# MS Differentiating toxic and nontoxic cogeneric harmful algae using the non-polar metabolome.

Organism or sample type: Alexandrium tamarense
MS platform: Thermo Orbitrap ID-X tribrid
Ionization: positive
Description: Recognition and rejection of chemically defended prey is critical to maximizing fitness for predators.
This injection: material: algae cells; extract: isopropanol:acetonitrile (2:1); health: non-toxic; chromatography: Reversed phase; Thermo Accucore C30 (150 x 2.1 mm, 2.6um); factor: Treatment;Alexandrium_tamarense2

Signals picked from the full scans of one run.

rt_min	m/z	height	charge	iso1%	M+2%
2.20	609.198	1.5e6	1	42	-
2.20	658.510	1.4e6	-	-	-
2.20	669.256	1.4e6	1	45	-
2.20	962.547	1.3e6	1	46	-
2.20	428.373	1.1e6	1	31	-
2.20	425.363	1.1e6	1	36	-
2.20	383.316	8.6e5	1	36	-
2.20	568.494	7.2e5	-	-	-
2.20	910.604	7.1e5	-	-	-
2.20	546.400	6.7e5	-	-	-
2.21	356.316	1.7e6	-	-	-
2.21	523.374	1.6e6	1	32	-
2.21	516.390	1.5e6	1	38	-
2.21	614.484	1.5e6	1	36	23
2.21	466.374	1.5e6	1	24	-
2.21	279.232	1.4e6	-	-	-
2.21	758.472	9.3e5	-	-	-
2.21	498.415	9.3e5	-	-	-
2.21	515.355	6.3e5	-	-	-
2.21	640.204	6.3e5	-	-	-
2.22	570.458	2.0e6	1	35	-
2.22	868.509	1.5e6	1	39	-
2.22	844.557	1.3e6	1	43	-
2.22	615.404	1.3e6	1	48	-
2.22	510.452	8.9e5	1	42	-
2.22	482.420	8.6e5	-	-	-
2.22	339.289	7.8e5	-	-	-
2.22	742.510	7.2e5	1	48	-
2.22	471.329	7.0e5	-	-	-
2.22	468.405	7.0e5	1	38	-
2.22	423.347	6.6e5	-	-	-
2.22	433.274	6.6e5	-	-	-
2.22	528.462	6.5e5	-	-	-
2.22	862.568	6.4e5	-	-	-
2.22	465.394	6.3e5	-	-	-
2.23	351.253	4.0e6	1	21	-
2.23	367.321	1.6e6	1	27	-
2.23	389.269	9.5e5	1	37	-
2.23	454.426	8.3e5	1	42	-
2.23	422.348	6.8e5	-	-	-
2.23	173.449	6.5e5	-	-	-
2.23	552.499	6.3e5	-	-	-
2.23	820.557	6.2e5	1	64	-
2.24	456.405	2.3e6	1	30	-
2.24	439.378	2.3e6	1	31	-
2.24	526.431	2.2e6	1	22	-
2.24	430.389	1.6e6	1	28	-
2.24	666.458	1.4e6	1	48	-
2.24	412.379	9.5e5	-	-	-
2.24	512.467	8.0e5	-	-	-
2.24	484.436	2.2e6	1	39	-
2.24	442.389	2.1e6	1	26	-
2.24	772.521	1.8e6	1	49	-
2.24	774.552	1.6e6	1	62	-
2.24	526.483	1.2e6	1	46	-
2.24	461.360	9.7e5	-	-	-
2.24	540.462	9.7e5	-	-	-
2.24	736.500	7.8e5	-	-	-
2.24	514.447	6.8e5	-	-	-
2.25	680.473	3.4e6	1	28	-
2.25	868.557	2.6e6	1	59	-
2.25	482.405	2.2e6	1	20	-
2.25	882.609	1.0e6	1	39	-
2.26	438.379	1.9e6	1	19	-
2.26	770.542	1.0e6	1	56	-
2.26	443.334	9.0e5	-	-	-
2.26	694.489	7.4e5	-	-	-
2.26	542.478	6.8e5	-	-	-
2.26	592.388	6.3e5	-	-	-
2.27	381.420	3.0e6	1	26	-
2.27	816.490	1.6e6	1	53	-
2.27	892.555	1.5e6	1	72	-
2.27	676.500	1.3e6	1	33	-
2.27	533.422	1.0e6	-	-	-
2.27	736.479	8.3e5	1	48	-
2.27	756.457	8.1e5	1	36	-
2.27	437.363	7.0e5	-	-	-
2.27	500.431	6.9e5	1	33	-
2.27	848.631	6.4e5	-	-	-
2.28	394.353	1.5e6	-	-	-
2.28	397.331	1.3e6	-	-	-
2.28	786.536	1.2e6	1	55	-
2.28	582.509	1.0e6	1	42	-
2.28	570.379	9.7e5	1	42	-
2.28	596.525	8.8e5	-	-	-
2.28	377.326	8.5e5	-	-	-
2.28	804.605	8.4e5	-	-	-
2.28	524.467	8.1e5	1	48	-
2.28	636.447	6.5e5	-	-	-
2.29	289.216	1.7e6	-	-	-
2.29	760.578	1.0e6	1	52	-
2.29	426.394	9.0e5	-	-	-
2.29	350.326	8.3e5	-	-	-
2.30	487.795	1.4e6	2	61	-
2.30	488.794	1.3e6	2	79	-
2.30	333.300	8.3e5	-	-	-
2.30	682.489	7.3e5	1	45	-
2.30	626.499	6.7e5	-	-	-
2.30	421.368	6.5e5	-	-	-
2.30	1013.545	6.4e5	-	-	-
2.31	501.811	3.8e6	2	58	-
2.31	495.802	3.6e6	2	57	-
2.31	494.803	3.5e6	2	74	-
2.31	502.810	3.4e6	2	66	-
2.31	1008.589	3.2e6	1	66	20
2.31	818.505	2.9e6	1	51	-
2.31	772.536	2.1e6	1	37	-
2.31	992.594	1.9e6	1	52	26
2.31	800.495	1.5e6	1	36	-
2.31	716.552	1.5e6	1	61	-
2.31	526.447	1.2e6	-	-	-
2.31	848.588	1.2e6	-	-	-
2.31	554.478	1.0e6	-	-	-
2.31	685.500	9.8e5	1	42	-
2.31	798.481	8.5e5	-	-	-
2.31	444.405	7.7e5	-	-	-
2.31	823.461	7.5e5	1	56	-
2.31	598.504	6.5e5	-	-	-
2.31	642.494	6.2e5	-	-	-
2.31	603.917	6.2e5	-	-	-
2.32	353.341	3.9e6	1	32	-
2.32	540.387	3.6e6	-	-	-
2.32	790.547	2.2e6	1	47	-
2.32	672.526	1.8e6	1	37	17
2.32	427.303	1.7e6	1	32	-
2.32	620.393	1.4e6	1	52	36
2.32	990.579	1.2e6	1	42	-
2.32	805.450	1.2e6	1	58	-
2.32	784.557	7.8e5	1	44	-
2.32	807.466	7.7e5	1	61	-
2.32	599.410	7.6e5	-	-	-
2.32	559.389	7.3e5	-	-	-
2.32	667.418	7.2e5	1	50	-
2.32	581.401	7.0e5	-	-	-
2.32	387.311	6.9e5	-	-	-
2.32	852.562	6.7e5	1	47	-
2.32	714.390	6.5e5	-	-	-
2.33	838.547	4.5e6	1	49	19
2.33	628.500	1.7e6	1	43	-
2.33	802.510	1.4e6	1	42	-
2.33	872.589	1.3e6	1	59	-
2.33	537.376	6.9e5	-	-	-
2.33	419.313	6.4e5	-	-	-
2.34	629.347	1.2e6	1	57	-
2.34	370.368	9.8e5	-	-	-
2.34	887.480	8.5e5	1	55	-
2.34	648.447	8.4e5	-	-	-
2.34	662.463	7.5e5	1	41	-
2.34	612.520	7.3e5	-	-	-
2.35	624.447	4.5e6	1	43	7
2.35	584.473	2.3e6	1	34	-
2.35	706.489	1.4e6	1	39	-
2.35	776.531	8.9e5	1	40	-
2.35	908.540	7.8e5	1	44	-
2.35	584.489	7.1e5	1	45	-
2.35	586.431	6.8e5	-	-	-
2.35	589.429	6.7e5	-	-	-
2.35	878.599	6.5e5	-	-	-
2.35	860.589	6.4e5	-	-	-
2.35	728.510	1.8e6	1	43	-
2.36	540.447	2.6e6	1	25	-
2.36	897.559	8.7e5	1	31	-
2.36	545.403	8.0e5	-	-	-
2.37	496.421	2.3e6	1	29	-
2.37	510.488	1.4e6	-	-	-
2.37	720.505	1.3e6	1	48	-
2.37	468.441	1.3e6	-	-	-
2.37	966.703	1.3e6	1	70	-
2.37	668.473	1.2e6	1	41	-
2.37	524.504	1.0e6	1	37	-
2.37	758.563	1.0e6	1	59	-
2.37	792.561	7.9e5	1	28	-
2.37	836.586	7.2e5	-	-	-
2.37	807.557	6.4e5	1	64	-
2.38	846.573	2.8e6	1	53	-
2.38	423.383	2.0e6	1	40	-
2.38	714.537	1.8e6	-	-	-
2.38	748.407	1.2e6	1	34	42
2.38	440.410	1.1e6	1	39	-
2.38	501.376	1.1e6	1	31	30
2.38	570.379	1.1e6	1	55	-
2.38	828.604	9.8e5	1	69	-
2.38	861.590	6.5e5	-	-	-
2.38	540.499	6.4e5	-	-	-
2.38	776.510	6.3e5	1	61	-
2.39	453.394	1.5e6	1	35	-
2.39	457.350	1.4e6	1	26	-
2.39	670.510	1.3e6	-	-	-
2.39	452.395	1.3e6	-	-	-
2.39	411.347	1.2e6	1	38	-
2.39	340.394	8.5e5	-	-	-
2.40	864.583	2.8e6	1	50	17
2.40	815.527	1.2e6	-	-	-
2.40	844.521	9.3e5	1	52	-
2.40	798.537	7.5e5	-	-	-
2.40	291.232	6.7e5	-	-	-
2.41	353.266	3.8e6	1	18	-
2.41	848.588	3.5e6	1	46	19
2.41	708.543	3.3e6	-	-	-
2.41	685.578	2.4e6	-	-	-
